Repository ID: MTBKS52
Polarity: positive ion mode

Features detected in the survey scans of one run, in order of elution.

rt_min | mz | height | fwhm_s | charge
17.12 | 584.607 | 2.4e1 | 6 | -
17.12 | 656.589 | 2.1e1 | 3 | -
17.12 | 570.593 | 2.1e1 | 5 | -
17.12 | 748.512 | 1.4e1 | 4 | -
17.13 | 602.555 | 4.3e1 | 7 | -
17.13 | 579.568 | 3.3e1 | 12 | -
17.13 | 103.958 | 2.9e1 | 15 | -
17.13 | 565.547 | 2.5e1 | 5 | -
17.13 | 601.563 | 1.6e1 | 6 | -
17.13 | 509.497 | 1.4e1 | 3 | -
17.13 | 844.630 | 1.2e1 | 5 | -
17.13 | 694.771 | 1.0e1 | 5 | -
17.14 | 524.522 | 4.0e1 | 5 | -
17.14 | 560.514 | 3.5e1 | 3 | -
17.14 | 537.516 | 3.1e1 | 12 | -
17.14 | 575.524 | 2.6e1 | 4 | -
17.14 | 718.713 | 1.9e1 | 4 | -
17.14 | 736.737 | 1.2e1 | 5 | -
17.15 | 551.531 | 2.5e1 | 8 | -
17.15 | 685.208 | 2.3e1 | 4 | -
17.15 | 598.633 | 2.0e1 | 6 | -
17.15 | 129.989 | 1.8e1 | 5 | -
17.15 | 111.021 | 1.7e1 | 6 | -
17.15 | 452.431 | 1.1e1 | 3 | -
17.15 | 331.212 | 1.1e1 | 4 | -
17.15 | 274.177 | 1.1e1 | 4 | -
17.16 | 698.231 | 2.4e1 | 4 | -
17.16 | 571.493 | 1.9e1 | 3 | -
17.16 | 585.500 | 1.5e1 | 5 | -
17.17 | 526.529 | 4.3e1 | 5 | -
17.17 | 672.635 | 4.2e1 | 6 | -
17.17 | 548.516 | 3.9e1 | 11 | -
17.17 | 522.494 | 3.0e1 | 7 | -
17.17 | 686.202 | 2.6e1 | 5 | -
17.17 | 583.598 | 2.2e1 | 3 | -
17.17 | 556.570 | 2.0e1 | 5 | -
17.17 | 157.090 | 1.1e1 | 6 | -
17.17 | 581.587 | 3.7e1 | 15 | -
17.17 | 146.987 | 3.5e1 | 6 | -
17.17 | 686.660 | 3.4e1 | 5 | -
